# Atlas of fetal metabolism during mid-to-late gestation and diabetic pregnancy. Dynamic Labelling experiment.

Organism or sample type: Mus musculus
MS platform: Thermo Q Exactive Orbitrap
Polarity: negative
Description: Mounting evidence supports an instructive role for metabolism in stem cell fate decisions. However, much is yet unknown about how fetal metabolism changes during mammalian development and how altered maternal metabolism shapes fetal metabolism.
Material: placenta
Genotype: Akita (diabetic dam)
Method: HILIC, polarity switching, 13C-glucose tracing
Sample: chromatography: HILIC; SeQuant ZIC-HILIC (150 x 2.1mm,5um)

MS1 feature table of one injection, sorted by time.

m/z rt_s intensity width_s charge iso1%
319.9598 376 2.1e5 8 - -
410.1251 379 2.6e6 11 - -
285.1113 379 2.5e6 14 1 9
223.9621 379 2.4e6 17 1 2
124.0008 379 1.9e6 17 - -
124.0019 379 1.1e6 17 - -
448.0816 379 4.6e5 11 - -
124.0057 382 4.4e8 11 1 0
286.9766 382 3.5e7 11 1 3
125.0090 382 9.2e6 11 - -
249.0206 382 5.9e6 11 - -
179.9722 382 5.2e6 17 1 3
271.0027 382 4.4e6 11 - -
79.9553 382 3.4e6 11 - -
125.0051 382 2.8e6 11 - -
537.0043 382 1.7e6 11 - -
449.9461 382 1.7e6 11 - -
574.9601 382 1.5e6 11 - -
342.9424 382 1.5e6 11 - -
424.8881 382 1.4e6 14 1 6
125.0027 382 1.2e6 14 - -
505.9120 382 1.0e6 11 - -
202.9882 382 9.3e5 17 - -
106.9792 382 8.3e5 8 - -
163.9982 382 7.9e5 14 - -
251.0163 382 5.0e5 11 - -
326.9687 382 4.6e5 11 - -
587.8576 382 4.4e5 11 - -
408.9141 382 4.1e5 14 - -
335.0937 382 3.6e5 11 - -
272.9986 382 3.6e5 11 - -
245.9442 382 3.1e5 14 - -
344.9394 382 2.7e5 11 - -
290.9701 382 2.4e5 11 - -
261.9183 384 1.5e6 17 1 3
317.8843 384 1.2e6 14 - -
480.8540 384 6.3e5 14 - -
123.9993 384 5.1e5 17 - -
361.8741 384 4.8e5 17 - -
383.8558 384 4.4e5 18 - -
123.9908 384 4.2e5 14 - -
301.9106 384 3.5e5 14 - -
320.0056 384 3.4e5 12 - -
401.8273 384 3.0e5 18 - -
316.0327 384 2.9e5 12 - -
319.8822 384 2.8e5 14 - -
464.8800 384 2.7e5 14 - -
562.7993 384 2.5e5 14 - -
279.9286 384 2.3e5 14 - -
399.8295 387 1.2e6 18 - -
79.9556 387 1.2e6 12 - -
157.0349 387 3.8e5 15 - -
97.0028 387 3.3e5 16 - -
455.7960 387 2.8e5 15 - -
294.0273 387 2.1e5 10 - -
154.0605 390 6.3e6 16 1 6
139.9739 390 2.6e6 71 1 3
95.9841 390 1.9e6 80 1 2
181.0701 390 1.5e6 16 1 7
192.0165 390 9.2e5 16 - -
156.9118 390 3.3e5 35 - -
177.9298 390 3.0e5 38 1 14
236.8598 394 1.1e7 26 1 2
116.9580 394 7.8e6 77 1 1
220.8857 394 2.6e6 35 1 2
198.9037 394 2.4e6 35 1 2
154.9138 394 2.4e6 35 - -
174.0154 394 2.3e6 17 1 14
292.8264 394 1.8e6 26 1 3
72.9682 394 1.4e6 46 - -
374.7713 394 9.4e5 23 - -
138.9398 394 8.9e5 41 - -
276.8523 394 7.6e5 29 - -
336.8159 394 5.4e5 26 - -
358.7975 394 5.0e5 26 - -
301.8265 394 4.4e5 26 - -
307.1134 394 4.0e5 13 - -
430.7375 394 3.5e5 19 - -
376.7693 394 3.4e5 23 - -
175.0152 394 3.2e5 13 - -
175.0296 394 2.8e5 13 - -
172.9244 394 2.5e5 32 - -
182.9297 394 2.5e5 46 - -
414.7639 394 2.3e5 23 - -
175.0231 397 5.3e7 17 1 7
115.0021 397 5.7e6 17 1 4
216.9143 397 3.9e5 32 - -
270.0640 397 2.4e5 16 - -
346.0541 401 7.5e7 13 1 10
384.0098 401 1.1e7 13 1 11
421.9655 401 2.8e6 13 1 9
134.0453 401 1.6e6 16 1 4
368.0357 401 1.2e6 13 1 9
459.9212 401 9.2e5 13 1 12
693.1154 401 7.1e5 9 - -
405.9916 401 6.9e5 13 - -
483.9655 401 4.4e5 13 - -
731.0716 401 3.8e5 9 - -
78.9570 401 3.8e5 9 - -
233.0054 401 3.5e5 16 - -
559.8766 401 3.2e5 13 - -
443.9471 401 2.6e5 13 - -
96.9675 401 2.1e5 13 - -
210.9998 401 2.1e5 9 - -
195.0495 404 5.0e6 13 1 7
131.0446 407 2.4e6 13 1 4
320.9284 407 9.4e5 16 1 6
169.0004 407 7.1e5 13 - -
113.0340 407 5.5e5 16 - -
304.9547 407 3.0e5 15 - -
114.0181 407 3.0e5 16 - -
376.8944 407 2.5e5 12 - -
530.0783 407 2.1e5 13 - -
145.0602 410 3.2e7 24 1 5
183.0162 410 8.1e6 19 1 5
127.0497 410 3.7e6 18 1 5
662.0988 410 2.7e6 15 1 24
540.0511 410 2.6e6 15 1 17
130.0493 410 1.9e6 19 1 5
238.9828 410 1.1e6 19 1 6
167.0421 410 9.9e5 21 1 4
578.0067 410 7.6e5 15 1 18
125.0340 410 3.4e5 24 - -
223.0088 410 2.6e5 15 - -
109.0391 410 2.4e5 31 - -
146.0572 410 2.2e5 24 - -
329.0855 410 2.2e5 12 - -
324.0921 413 1.6e7 12 1 12
286.0590 413 1.2e7 12 1 8
88.0388 413 3.6e6 15 - -
166.0163 413 3.0e6 12 - -
362.0478 413 2.0e6 12 1 12
116.0337 413 1.6e6 12 - -
292.0791 413 1.6e6 12 - -
236.0762 413 8.8e5 12 - -
242.0058 413 6.3e5 12 - -
203.9723 413 6.0e5 12 - -
233.9830 413 5.8e5 12 - -
168.0230 413 3.5e5 12 - -
186.0392 413 3.2e5 12 - -
215.0313 413 2.9e5 18 - -
279.9618 413 2.3e5 12 - -
306.0819 413 2.3e5 12 - -
310.1131 413 2.1e5 18 - -
108.0109 416 2.7e6 21 1 2
288.0746 416 7.3e5 24 1 10
306.0749 416 5.6e5 15 - -
161.0439 416 4.9e5 43 - -
188.0549 419 3.4e5 12 - -
325.1236 422 1.3e6 27 - -
239.9668 422 8.0e5 15 - -
321.9123 422 3.8e5 15 - -
146.0442 425 4.3e7 12 1 6
128.0337 425 1.1e7 15 1 5
184.0002 425 9.2e6 15 1 5
88.0388 425 9.0e6 18 1 3
168.0261 425 1.7e6 12 1 5
315.0697 425 6.3e5 12 - -
403.1466 425 6.3e5 12 - -
331.0534 425 5.3e5 12 - -
441.1023 425 3.3e5 12 - -
223.9926 425 3.1e5 15 - -
353.0253 425 3.0e5 15 - -
103.0578 425 2.6e5 12 - -
314.0859 425 2.5e5 12 - -
171.0048 428 1.3e7 15 1 3
256.0943 428 3.1e6 15 1 8
168.0165 428 3.1e6 12 1 4
197.0205 428 2.6e6 15 1 5
318.0944 428 2.5e6 15 1 10
208.9608 428 1.3e6 18 1 4
387.1632 428 1.2e6 12 1 12
373.1235 428 1.1e6 21 1 8
366.1070 428 9.5e5 21 - -
242.0785 428 8.9e5 15 1 8
299.0862 428 6.0e5 15 - -
226.0471 428 5.0e5 15 1 8
152.9941 428 4.6e5 18 - -
223.9831 428 4.0e5 18 - -
192.9868 428 3.3e5 18 - -
372.1282 428 2.6e5 18 - -
305.9289 428 2.3e5 18 - -
321.1287 428 2.2e5 21 - -
340.0300 428 2.2e5 12 - -
143.0334 428 2.1e5 36 - -
328.1151 428 2.1e5 15 - -
125.0163 431 8.2e6 15 1 5
130.0606 431 4.5e6 15 1 4
367.1033 431 4.0e6 21 1 13
94.9791 431 2.6e6 105 - -
98.0054 431 2.2e6 15 1 4
228.0797 431 1.0e6 15 1 9
113.0228 431 9.8e5 33 1 6
179.0545 431 9.6e5 36 1 8
89.0228 431 8.4e5 43 1 5
310.1242 431 7.6e5 15 1 12
152.0425 431 6.5e5 15 - -
87.0072 431 5.6e5 34 - -
206.9621 431 4.4e5 18 - -
112.0500 431 4.1e5 18 - -
71.0123 431 3.8e5 36 - -
85.0280 431 3.4e5 33 - -
267.0710 431 3.0e5 18 - -
169.0061 431 2.7e5 18 - -
224.9727 431 2.5e5 18 - -
124.0084 431 2.4e5 15 - -
104.0337 434 3.2e6 21 1 3
110.9837 434 1.6e6 12 - -
78.9575 434 1.5e6 19 - -
191.0182 434 6.6e5 40 1 6
284.0974 434 6.4e5 18 1 10
307.1133 434 2.8e5 24 1 14
132.0286 440 1.8e7 16 1 5
169.9845 440 2.8e6 12 1 4
96.9681 440 2.5e6 12 - -
115.0021 440 9.7e5 16 1 4
154.0105 440 9.0e5 16 - -
160.0598 440 5.7e5 12 1 6
247.0381 440 4.6e5 15 1 10
225.9510 440 2.5e5 12 - -
209.9772 440 2.1e5 13 - -
174.0392 443 6.9e6 13 1 6
130.0493 443 6.6e5 13 - -
114.0180 443 5.0e5 16 - -
252.0032 443 4.0e5 22 1 5
211.9951 443 2.3e5 13 - -
272.0529 443 2.1e5 13 1 10
214.0471 447 7.0e6 25 1 5
273.0370 450 3.7e6 26 1 7
182.0572 453 1.8e6 29 1 5
112.0388 453 1.2e6 16 1 6
244.0578 453 4.8e5 29 1 7
74.0232 453 2.7e5 26 - -
300.0476 456 5.1e5 33 1 9
122.9836 456 2.9e5 29 - -
334.1241 459 1.1e6 23 1 12
171.0048 463 9.9e5 23 1 3
274.1034 463 6.5e5 23 1 11
236.0762 463 2.7e5 23 1 8
131.0810 466 1.4e6 17 1 5
174.0869 466 6.7e5 17 1 7
210.9999 466 3.6e5 23 1 6
204.9118 466 2.6e5 46 - -
166.0277 469 2.5e6 13 1 3
558.0617 469 1.2e6 23 1 17
429.0561 469 3.1e5 20 1 11
147.0283 473 3.5e6 27 1 5
487.0978 473 1.9e6 20 1 16
117.0178 473 1.8e6 17 1 4
428.0245 473 1.7e6 20 1 12
129.0178 473 1.6e6 31 1 5
280.1026 473 3.4e5 20 1 10
172.9564 473 2.7e5 27 - -
298.0225 473 2.3e5 39 1 9
360.9829 473 2.2e5 17 - -
323.0271 476 1.2e7 21 1 10
345.0088 476 4.9e5 17 1 9
116.0450 476 2.4e5 14 - -
216.1340 476 2.1e5 14 - -
78.9575 479 1.1e6 10 - -
210.0271 479 5.2e5 20 1 4
193.0339 479 3.9e5 30 1 7
606.0715 483 1.1e7 20 1 19
302.5323 483 3.3e6 20 2 21
628.0532 483 7.0e5 17 1 20
111.0184 483 4.4e5 20 - -
494.0447 483 3.6e5 20 1 14
563.0657 483 3.6e5 20 1 18
145.0126 483 2.1e5 24 - -
613.1370 486 2.2e6 17 1 24
233.0765 486 4.3e5 24 1 8
290.0870 486 2.5e5 20 1 13
243.0262 486 2.3e5 20 - -
482.1257 490 4.8e5 17 1 15
219.0608 490 2.8e5 17 - -
217.9877 490 2.3e5 17 - -
94.9791 493 2.8e6 70 - -
281.0296 493 9.8e5 17 - -
303.0115 493 9.5e5 14 1 4
346.0540 493 6.9e5 20 1 13
134.0456 493 6.4e5 27 1 6
161.9921 493 5.1e5 20 - -
448.0020 493 2.6e5 17 - -
140.0101 496 2.4e7 20 1 2
426.0202 496 7.7e6 20 1 11
78.9575 496 7.6e6 13 - -
219.9766 496 3.4e5 16 - -
229.0105 500 2.7e6 24 1 6
333.0577 500 2.6e6 17 1 9
237.9873 500 1.2e6 13 - -
259.9694 500 7.4e5 13 - -
314.0174 500 5.7e5 30 1 9
326.9872 500 3.0e5 13 - -
78.9575 503 8.3e6 34 - -
347.0381 503 1.6e6 20 1 10
133.0126 506 2.6e7 27 1 5
115.0021 506 5.9e6 27 1 5
322.0431 506 2.8e6 20 1 9
275.0205 506 2.7e5 20 - -
96.9680 510 1.9e7 23 1 0
194.9450 510 2.4e6 20 - -
176.9344 510 2.4e6 20 - -
274.1397 510 8.8e5 13 1 11
216.9270 510 7.7e5 27 - -
314.9040 510 5.8e5 20 - -
292.9222 510 5.2e5 16 - -
230.9954 510 3.9e5 13 - -
118.9499 510 3.7e5 27 - -
198.9164 510 3.5e5 23 - -
122.9052 510 2.8e5 23 - -
356.9976 510 2.5e5 17 - -
238.9756 510 2.2e5 13 - -
254.9121 510 2.1e5 23 - -
259.0212 513 2.7e6 23 1 7
560.1375 513 5.3e5 17 1 24
336.8858 513 2.3e5 27 - -
445.0510 516 1.5e6 17 1 12
207.0132 516 7.0e5 30 1 7
195.9906 516 3.6e5 17 - -
349.0202 516 2.5e5 17 - -
71.0123 520 2.2e5 27 - -
482.0997 523 2.3e6 17 1 18
629.1319 523 6.5e5 17 1 24
321.0619 523 3.4e5 10 - -
240.5461 523 2.8e5 17 2 16
179.0546 526 8.9e6 17 1 6
289.0318 526 1.8e6 20 1 10
367.1033 526 3.6e5 10 - -
174.9454 526 3.5e5 44 - -
201.0366 526 3.0e5 17 - -
277.0317 526 3.0e5 14 - -
601.1358 526 2.9e5 24 1 23
395.0617 526 2.5e5 14 - -
299.0136 526 2.4e5 17 - -
135.0283 530 8.6e6 27 1 4
241.0106 530 1.9e6 20 1 6
161.0440 530 1.4e6 20 1 5
359.1178 530 4.3e5 17 - -
283.0286 530 2.7e5 13 - -
215.0313 530 2.1e5 13 - -
124.0058 533 1.0e6 27 - -
341.1072 533 6.0e5 24 1 13
503.1595 533 5.2e5 24 1 20
152.0007 533 3.7e5 31 - -
383.1177 533 2.6e5 27 1 17
282.0192 537 1.2e6 17 2 18
571.0651 537 5.2e5 17 1 10
168.9891 537 2.7e5 21 - -
296.0068 537 2.2e5 38 1 10
111.0184 537 2.2e5 17 - -
565.0450 540 8.2e6 17 1 18
425.0788 540 1.7e6 17 1 15
587.0270 540 5.6e5 17 1 20
568.0547 540 3.0e5 17 1 24
522.0392 540 2.3e5 17 1 16
94.9791 544 2.7e6 58 - -
132.0286 544 5.2e5 20 - -
175.0345 544 2.3e5 20 - -
362.0493 547 9.4e6 17 1 10
180.5203 547 2.2e5 17 2 13
259.0213 551 3.4e6 17 1 7
384.0310 551 5.5e5 17 1 11
254.9805 551 3.9e5 14 1 6
241.0582 551 3.4e5 28 1 7
124.0059 557 9.1e5 13 - -
275.0873 557 6.5e5 17 1 11
175.0233 557 2.1e5 13 - -
505.9859 561 2.7e6 17 1 11
402.9931 561 1.5e6 17 1 10
426.0204 561 7.1e5 17 1 11
527.9679 561 2.7e5 17 - -
146.0443 568 8.6e5 21 1 4
172.9564 568 5.6e5 38 - -
128.0338 568 2.3e5 21 - -
665.2118 571 1.6e6 24 1 28
154.9458 571 4.1e5 38 - -
742.0653 575 2.1e5 17 1 22
96.9586 578 3.8e5 17 - -
88.9865 582 5.4e5 17 - -
402.0090 582 3.9e5 17 1 10
288.9485 582 2.2e5 21 - -
184.9841 585 2.0e6 20 1 3
303.0820 585 2.6e5 13 - -
96.9585 589 7.2e6 10 - -
94.9791 589 2.9e6 33 - -
588.0722 589 5.7e5 17 1 21
226.9403 589 2.6e5 13 - -
293.5327 589 2.1e5 17 2 20
611.1417 592 2.0e7 13 1 26
305.0674 592 7.3e6 13 2 25
633.1235 592 1.7e6 17 1 24
709.1090 592 6.5e5 13 1 25
289.0666 592 5.8e5 17 - -
271.0561 592 5.8e5 17 - -
306.0658 592 5.6e5 13 2 29
655.1054 592 4.7e5 17 1 24
272.0877 592 4.1e5 17 1 10
731.0915 592 3.2e5 13 1 27
304.0595 592 2.6e5 17 - -
753.0740 592 2.2e5 17 1 30
